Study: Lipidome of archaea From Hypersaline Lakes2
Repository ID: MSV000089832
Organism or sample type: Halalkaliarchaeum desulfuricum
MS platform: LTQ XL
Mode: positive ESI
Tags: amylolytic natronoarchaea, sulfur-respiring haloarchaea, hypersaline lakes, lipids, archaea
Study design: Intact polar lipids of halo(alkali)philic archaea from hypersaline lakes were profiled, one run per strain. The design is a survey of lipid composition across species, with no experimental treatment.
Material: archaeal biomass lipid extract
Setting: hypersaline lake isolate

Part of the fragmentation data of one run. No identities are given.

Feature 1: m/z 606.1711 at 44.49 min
strong (>30%): 481.0213
medium (5-30%): 177.1776 221.2506 243.2861 251.7568 376.7955 398.6673 472.2838 562.1098 584.1513

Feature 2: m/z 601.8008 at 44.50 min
strong (>30%): 593.0262 593.6471
medium (5-30%): 363.7972 385.9807 481.0604
weak (<5%): 251.8065 295.8065 342.0760 407.8476 571.2767

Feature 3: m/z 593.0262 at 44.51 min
strong (>30%): 341.9211 480.9993
medium (5-30%): 133.1085 221.1017 251.8092 295.8657 363.7296 385.9572 548.8994 571.1548

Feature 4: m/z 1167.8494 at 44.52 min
strong (>30%): 265.2797 313.0273 353.3768 357.3213 573.3771 617.3309 749.6922 943.7453 1123.8470 1124.7871

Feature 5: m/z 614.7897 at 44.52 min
strong (>30%): 606.1423
medium (5-30%): 251.7943 295.7397 480.8589 481.5356 562.2780 594.5236 603.8039 604.9464 607.1915

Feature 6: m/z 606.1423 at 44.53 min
strong (>30%): 481.0391
medium (5-30%): 133.1785 221.2542 251.8379 273.7380 339.4013 376.9302 398.7461 472.4555 562.2175

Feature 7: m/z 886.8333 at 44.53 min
strong (>30%): 868.7432 869.6848 884.8856
medium (5-30%): 815.7122 816.8002 817.7573
weak (<5%): 235.0610 866.7105 867.7181 870.8340

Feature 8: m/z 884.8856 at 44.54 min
strong (>30%): 813.6136 815.8377
medium (5-30%): 797.7573 812.7932 814.5676 868.9793
weak (<5%): 303.2491 376.7407 750.4711

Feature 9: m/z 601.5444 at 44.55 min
strong (>30%): 593.0286 593.6572
medium (5-30%): 273.9351 341.9857 385.9884 480.8378 571.1893
weak (<5%): 177.0978 357.2593 363.7063

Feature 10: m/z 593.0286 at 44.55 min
strong (>30%): 480.9494
medium (5-30%): 221.1868 229.7845 273.9041 341.7626 357.3213 363.8768 472.3261 549.0696 571.2396

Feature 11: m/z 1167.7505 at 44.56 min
strong (>30%): 309.2768 357.3389 397.3377 485.2592 573.4594 617.5115 943.2672 944.5106 1079.8064 1123.8850

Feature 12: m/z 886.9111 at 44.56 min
strong (>30%): 815.7900 868.9615 869.8271 884.7842
medium (5-30%): 235.0059 816.7855 817.8846 867.8139
weak (<5%): 815.1469 870.7342

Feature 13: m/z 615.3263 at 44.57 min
strong (>30%): 481.1140 605.9811 606.5958
medium (5-30%): 481.9986 597.6246 604.9040 607.2512
weak (<5%): 273.8289 295.7505 584.3139

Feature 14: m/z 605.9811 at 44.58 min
strong (>30%): 472.4402 481.0481
medium (5-30%): 177.1989 207.8900 221.2253 229.7357 354.7082 376.6835 562.1683 584.1889

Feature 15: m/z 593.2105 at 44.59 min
strong (>30%): 480.9756
medium (5-30%): 221.1342 273.7491 341.9511 357.2292 363.8491 385.8367 472.5581 549.0679 571.2250

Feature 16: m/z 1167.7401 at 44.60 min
strong (>30%): 313.1908 353.2535 357.2354 617.4236 618.4634 661.4682 705.4333 837.5493 943.7281 1079.7881

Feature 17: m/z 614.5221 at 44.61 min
strong (>30%): 481.1021 606.1640
medium (5-30%): 251.7840 273.8280 562.1668 594.4819 597.6590 603.6623 605.0053 607.2034

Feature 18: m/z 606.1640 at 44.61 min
strong (>30%): 480.9576
medium (5-30%): 177.2261 221.1764 251.7357 273.7621 354.8654 376.8911 383.2751 472.4978 584.3392

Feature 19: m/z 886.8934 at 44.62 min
strong (>30%): 868.9644 869.7329 884.8637
medium (5-30%): 235.1632 815.7042 816.7368 867.5056
weak (<5%): 609.3591 817.7701 870.6852

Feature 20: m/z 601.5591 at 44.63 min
strong (>30%): 592.9911 593.6464
medium (5-30%): 341.9968 363.7691 386.0039 481.0608 549.1514 571.2422
weak (<5%): 295.8482 482.0120

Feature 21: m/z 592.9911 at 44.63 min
strong (>30%): 480.9999
medium (5-30%): 221.2398 251.7657 313.3711 341.9805 363.8178 386.0707 472.5562 548.9276 571.2029

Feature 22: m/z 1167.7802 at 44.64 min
strong (>30%): 309.2888 353.3090 357.3303 485.4089 617.3544 705.6500 837.4277 903.7598 943.6116 1035.6230

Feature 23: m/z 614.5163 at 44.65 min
strong (>30%): 606.0904
medium (5-30%): 273.8684 377.0515 472.1606 480.8905 481.5065 594.4323 603.6909 604.8901 607.0773

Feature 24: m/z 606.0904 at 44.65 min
strong (>30%): 480.8133 481.5134
medium (5-30%): 199.2378 221.2414 229.8271 354.8860 376.7942 383.3831 472.3893 562.1758

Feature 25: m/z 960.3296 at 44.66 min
strong (>30%): 939.7164 940.7036 941.7652
medium (5-30%): 235.0337 942.7722
weak (<5%): 217.1070 957.7731

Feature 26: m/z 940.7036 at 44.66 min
strong (>30%): 235.0172 435.4777 505.4535 571.3945 572.3953 641.5101
medium (5-30%): 216.9297 589.4395 642.5765 923.7590

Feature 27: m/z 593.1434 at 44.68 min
strong (>30%): 480.8789
medium (5-30%): 221.1621 229.8366 251.7898 341.7549 357.2743 363.8424 472.3484 549.1929 570.9681

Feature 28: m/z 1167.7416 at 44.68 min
strong (>30%): 309.3310 313.2511 353.3068 485.4751 529.4216 573.5040 574.4037 617.4075 1079.8035 1124.7825

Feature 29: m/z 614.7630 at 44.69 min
strong (>30%): 606.1597
medium (5-30%): 273.7974 376.9989 480.8851 594.4922 595.5137 603.7502 605.0126 607.1326
weak (<5%): 584.7103

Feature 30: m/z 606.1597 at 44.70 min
strong (>30%): 481.0306
medium (5-30%): 177.2250 251.7653 273.7810 295.8697 376.8065 491.8880 562.0025 562.6537 584.3057

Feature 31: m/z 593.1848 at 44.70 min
strong (>30%): 481.0656 584.1753 585.1902
medium (5-30%): 229.8382 251.8257 273.8716 309.3504 341.7054 363.9662 549.2048

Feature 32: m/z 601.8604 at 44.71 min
strong (>30%): 593.0198 593.6414
medium (5-30%): 386.0413 481.0431
weak (<5%): 295.7853 342.0287 363.9826 482.0391 571.1708 584.1584

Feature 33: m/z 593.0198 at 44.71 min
strong (>30%): 341.8285 363.9160 480.8727
medium (5-30%): 221.1929 229.8333 251.8094 273.7069 472.5394 481.5492 549.1412

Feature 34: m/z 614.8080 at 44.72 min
strong (>30%): 481.0838 605.4484 606.2449
medium (5-30%): 251.8059 273.9054 562.1673 594.5251 597.7812 604.1610 607.1959

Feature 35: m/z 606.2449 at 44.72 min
strong (>30%): 481.0285
medium (5-30%): 133.1158 177.1856 221.2065 229.8046 251.7199 273.8945 354.8840 472.4409 584.1329

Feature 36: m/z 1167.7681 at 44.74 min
strong (>30%): 265.1984 313.2725 353.3391 357.2116 485.2991 529.0974 661.3926 705.5208 749.5978 1123.7202

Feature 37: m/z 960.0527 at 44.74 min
strong (>30%): 939.7592 940.7286 941.7515
medium (5-30%): 235.0220
weak (<5%): 217.0209 245.2534 942.7324 957.8184

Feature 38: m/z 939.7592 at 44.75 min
strong (>30%): 235.1140 435.4795 571.5148 572.4286 589.6714 641.5876 659.4240
medium (5-30%): 217.1674 409.7011 436.3795

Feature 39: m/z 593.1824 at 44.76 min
strong (>30%): 480.8371
medium (5-30%): 251.7322 273.8650 319.9333 341.8044 363.9702 385.9013 472.3191 549.1059 570.9512

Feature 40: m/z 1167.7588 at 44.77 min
strong (>30%): 313.3527 357.3310 397.3715 529.2496 617.5078 661.2947 943.6218 1080.1167 1123.7576 1148.6914

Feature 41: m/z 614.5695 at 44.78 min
strong (>30%): 480.8856 606.3024
medium (5-30%): 295.8243 377.1826 481.6855 594.5250 597.6907 603.4804 604.2186 605.3779

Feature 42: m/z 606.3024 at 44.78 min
strong (>30%): 481.0368
medium (5-30%): 177.1394 221.1630 229.7722 251.7760 339.3695 354.9509 472.5694 491.7215 584.1811

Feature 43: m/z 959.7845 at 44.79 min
strong (>30%): 939.6731 940.7219
medium (5-30%): 235.1247 941.7570
weak (<5%): 217.2008 245.2880 942.7476

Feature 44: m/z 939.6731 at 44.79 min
strong (>30%): 235.0062 435.4633 571.2772 572.3765 641.4193
medium (5-30%): 338.3822 339.2507 407.2361 585.4446 659.4871

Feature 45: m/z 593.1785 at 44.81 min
strong (>30%): 341.9567 480.9753
medium (5-30%): 221.1055 251.7223 319.6934 363.7704 385.9447 472.4262 549.1013 571.2272

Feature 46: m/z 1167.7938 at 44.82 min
strong (>30%): 309.2363 313.2292 355.2808 357.2330 397.4842 441.4946 485.5530 573.4589 943.7801 1080.9819

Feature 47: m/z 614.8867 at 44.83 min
strong (>30%): 606.1505
medium (5-30%): 251.7315 273.8954 480.8871 481.5288 594.4926 597.7120 603.8484 605.0320 607.1998

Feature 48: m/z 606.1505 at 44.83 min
strong (>30%): 480.8819 481.5217
medium (5-30%): 251.8733 265.2995 355.0247 376.8884 472.2383 472.9088 492.0471 584.2031

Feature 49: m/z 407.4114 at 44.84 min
strong (>30%): 360.3961
medium (5-30%): 361.3912
weak (<5%): 391.3768

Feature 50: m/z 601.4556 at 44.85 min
strong (>30%): 481.0588 593.0391 593.6476
medium (5-30%): 273.8511 341.9898 363.9362 385.9680 571.2653 592.1168
weak (<5%): 482.0282

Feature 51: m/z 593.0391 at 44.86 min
strong (>30%): 341.9030 480.9979
medium (5-30%): 221.2061 251.7586 273.7879 363.8297 385.9500 472.5703 548.9869 571.0922

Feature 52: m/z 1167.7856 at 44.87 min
strong (>30%): 309.1260 313.3565 353.3500 357.3487 753.2808 837.3106 885.6115 943.5390 1079.7233 1123.6223

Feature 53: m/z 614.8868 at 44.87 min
strong (>30%): 481.0515 605.9361 606.5857
medium (5-30%): 251.8165 482.0574 594.5071 595.4800 604.1467 605.2170 607.2319

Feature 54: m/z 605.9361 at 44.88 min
strong (>30%): 480.8368 481.5126
medium (5-30%): 133.1545 177.2093 221.1915 229.8546 273.7834 472.2031 472.9467 562.1135

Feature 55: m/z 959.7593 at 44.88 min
strong (>30%): 939.7216 940.7110
medium (5-30%): 235.0488 941.7588
weak (<5%): 942.8625 957.8454

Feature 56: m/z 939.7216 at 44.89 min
strong (>30%): 235.1024 337.4159 357.2307 435.3938 571.3524 572.4133 589.4504 641.4900
medium (5-30%): 585.4797 659.3841

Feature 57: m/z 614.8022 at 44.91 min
strong (>30%): 480.9203 605.1641 605.9853 606.8276
medium (5-30%): 273.9212 295.7511 594.6096 595.5582 597.3800 604.0518

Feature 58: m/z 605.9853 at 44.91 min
strong (>30%): 481.0269
medium (5-30%): 251.7493 273.7639 376.7587 383.4672 398.8990 472.4702 482.0280 561.8885 584.2318

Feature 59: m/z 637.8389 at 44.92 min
strong (>30%): 629.1807
medium (5-30%): 356.0238 378.0269 399.9943 503.0520 628.3846 630.2117
weak (<5%): 273.8928 607.1633 619.5446

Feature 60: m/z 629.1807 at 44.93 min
strong (>30%): 377.9795 502.9683
medium (5-30%): 221.2391 265.1584 333.9163 341.3313 355.8602 494.5391 585.0972 607.1291

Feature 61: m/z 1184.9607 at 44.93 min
strong (>30%): 1167.8862 1168.8285
medium (5-30%): 357.2817 397.3607 485.3938 1147.7651 1167.2175 1169.8812
weak (<5%): 353.3074 529.3745

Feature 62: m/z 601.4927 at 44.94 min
strong (>30%): 481.1209 592.9354 593.5637
medium (5-30%): 385.9733 406.2605 407.6904 571.2759 584.4456 592.0029 594.2219

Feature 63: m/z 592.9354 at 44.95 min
strong (>30%): 472.4316 481.0639
medium (5-30%): 221.1469 251.7355 319.8571 341.7421 357.2343 363.9823 548.9669 570.9318

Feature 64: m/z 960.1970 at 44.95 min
strong (>30%): 939.7178 940.7269 941.7411
medium (5-30%): 235.1043 245.2729 942.7693 957.7751
weak (<5%): 929.1136 943.6851

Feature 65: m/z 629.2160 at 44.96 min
strong (>30%): 355.8492 502.8908 503.5816
medium (5-30%): 229.7476 333.9430 377.7664 385.3730 494.5040 585.0666 607.2249

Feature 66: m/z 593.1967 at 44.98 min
strong (>30%): 481.0298
medium (5-30%): 177.2068 221.2766 251.7715 319.7478 341.6981 363.8182 385.9555 472.3741 549.1484

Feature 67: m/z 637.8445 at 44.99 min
strong (>30%): 503.0671 628.9918 629.6861
medium (5-30%): 251.7608 273.7626 377.8971 399.7826 585.3425 607.4621 620.3586

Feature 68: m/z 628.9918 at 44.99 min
strong (>30%): 503.0966
medium (5-30%): 177.1590 221.1676 251.7285 341.4196 356.0023 377.8200 494.3590 585.0174 607.2282

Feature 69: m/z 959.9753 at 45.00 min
strong (>30%): 939.7003 940.7308
medium (5-30%): 235.0965 245.2083 941.8773 942.8907
weak (<5%): 957.8032

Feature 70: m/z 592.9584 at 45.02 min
strong (>30%): 481.0084
medium (5-30%): 221.1300 251.7147 319.7361 342.0751 357.3604 363.7320 472.4716 549.2484 571.2343

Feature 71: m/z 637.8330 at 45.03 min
strong (>30%): 503.0905 628.9747 629.6709
medium (5-30%): 251.7776 378.0067 399.9293 421.9664 504.0695 584.9836 607.2448

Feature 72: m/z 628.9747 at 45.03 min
strong (>30%): 503.0382
medium (5-30%): 133.1728 295.8508 333.8558 355.7353 377.8925 385.2831 399.7795 494.5338 607.2974

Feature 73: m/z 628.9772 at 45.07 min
strong (>30%): 503.0008
medium (5-30%): 177.1819 221.2515 251.7719 341.2499 355.7742 378.1047 494.2816 585.1453 607.1552

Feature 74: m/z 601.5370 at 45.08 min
strong (>30%): 593.2797
medium (5-30%): 480.9370 481.5651 549.2097 592.3414
weak (<5%): 273.8065 363.9650 407.7019 571.2032 590.9252

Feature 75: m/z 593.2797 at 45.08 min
strong (>30%): 341.9055 481.0461
medium (5-30%): 221.1609 273.7652 295.7480 363.7379 458.9306 472.5266 549.0816 571.1154

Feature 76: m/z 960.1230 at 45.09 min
strong (>30%): 939.6851 940.7385 941.7505
medium (5-30%): 235.1440 942.7669 957.8043
weak (<5%): 217.0519 625.8547 925.1626 943.6295

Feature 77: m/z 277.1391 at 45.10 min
strong (>30%): 217.1389 259.2581
medium (5-30%): 199.2050 260.2921

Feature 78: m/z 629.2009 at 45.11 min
strong (>30%): 503.0409
medium (5-30%): 221.2290 251.7275 273.8462 341.3086 355.7620 399.9900 494.3183 585.0735 607.2854

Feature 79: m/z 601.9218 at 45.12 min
strong (>30%): 592.8672 593.7231
medium (5-30%): 342.0347 406.4674 481.0775 584.2979 591.3216
weak (<5%): 386.0130 482.0257 582.8581

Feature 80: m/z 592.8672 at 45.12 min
strong (>30%): 363.9233 472.4973 481.0089
medium (5-30%): 221.1540 251.8663 273.7152 319.8471 341.7884 458.9855 549.0648

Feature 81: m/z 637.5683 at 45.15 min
strong (>30%): 503.1022 628.9944 629.6678
medium (5-30%): 273.8418 356.0346 378.0616 385.3484 504.1889 585.2993 607.3331

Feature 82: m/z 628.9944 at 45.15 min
strong (>30%): 377.9454 503.0236
medium (5-30%): 221.2491 265.0326 333.7818 355.8149 385.4188 494.3471 585.2964 607.1440

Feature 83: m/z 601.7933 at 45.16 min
strong (>30%): 593.1454
medium (5-30%): 406.4005 481.0568 591.2564 592.2198 594.1636
weak (<5%): 385.9482 571.1357 583.3508 584.4088

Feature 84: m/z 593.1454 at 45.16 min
strong (>30%): 481.0501
medium (5-30%): 251.7552 295.7408 319.9590 341.8300 363.8644 458.8705 472.4527 549.0838 571.1414

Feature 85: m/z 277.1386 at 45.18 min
strong (>30%): 217.2271
medium (5-30%): 251.5228 259.2628
weak (<5%): 199.4136

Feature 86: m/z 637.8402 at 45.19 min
strong (>30%): 629.0007 629.6444
medium (5-30%): 251.8239 295.7708 355.8030 377.9897 502.8419 503.5603 607.2154 620.3622

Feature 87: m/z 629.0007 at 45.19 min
strong (>30%): 503.0584
medium (5-30%): 177.2210 221.1779 273.7826 356.0255 377.7984 400.0217 494.3713 585.0676 606.9720

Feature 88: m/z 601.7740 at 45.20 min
strong (>30%): 592.9798 593.7197
medium (5-30%): 406.4938 481.1039 583.3041 584.6152 590.9023 591.8537
weak (<5%): 342.0073 482.1142

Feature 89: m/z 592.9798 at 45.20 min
strong (>30%): 480.9731
medium (5-30%): 221.2272 265.3266 273.8015 295.7463 341.9443 363.7657 458.8893 472.2676 549.1921

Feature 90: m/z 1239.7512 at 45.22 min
strong (>30%): 385.1405 529.3321 661.1651 705.5079 793.4691 825.3711 913.4272 975.8663 987.8721 1063.7590

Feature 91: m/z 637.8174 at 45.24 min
strong (>30%): 503.0922 629.0487 629.6856
medium (5-30%): 229.8868 273.8586 356.0106 377.9884 399.7146 504.0626 585.2459

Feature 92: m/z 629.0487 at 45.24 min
strong (>30%): 355.9163 377.7555 502.8777 503.5511
medium (5-30%): 229.7372 251.8142 295.8040 333.7141 399.7419 585.1082

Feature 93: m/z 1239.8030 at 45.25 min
strong (>30%): 353.3158 385.3200 397.2687 441.4318 573.3707 781.5450 913.4893 987.6844 1152.9364 1195.8469

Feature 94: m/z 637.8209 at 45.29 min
strong (>30%): 629.2537
medium (5-30%): 251.8835 356.0296 377.8630 399.9889 502.9245 503.6148 607.2885 628.6133 630.0938

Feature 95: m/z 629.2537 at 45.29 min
strong (>30%): 355.9344 503.0453
medium (5-30%): 221.2460 333.7127 377.8220 385.3960 399.8116 494.5030 585.1841 607.0023

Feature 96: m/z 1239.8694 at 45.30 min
strong (>30%): 353.3958 385.3907 441.4190 485.5278 529.4948 573.3788 617.3007 749.5126 987.6353 1195.7356

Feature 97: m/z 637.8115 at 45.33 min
strong (>30%): 629.0035 629.7023
medium (5-30%): 273.7887 355.8531 378.0462 399.7912 502.8699 503.6687 585.1403 607.2374

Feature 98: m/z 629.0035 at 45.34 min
strong (>30%): 503.0521
medium (5-30%): 221.2729 265.2153 273.7662 333.8001 355.7846 378.0407 385.3360 585.1028 606.7438

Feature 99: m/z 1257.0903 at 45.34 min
strong (>30%): 1239.9388 1240.8184
medium (5-30%): 341.3801 385.3375 485.3890 987.6518 1239.3022
weak (<5%): 529.4228 617.4581 1238.0125

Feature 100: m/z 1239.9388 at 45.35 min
strong (>30%): 397.3960 573.3893 661.5336 749.5219 825.5062 869.6526 987.1447 987.8646 1001.4633 1151.8528
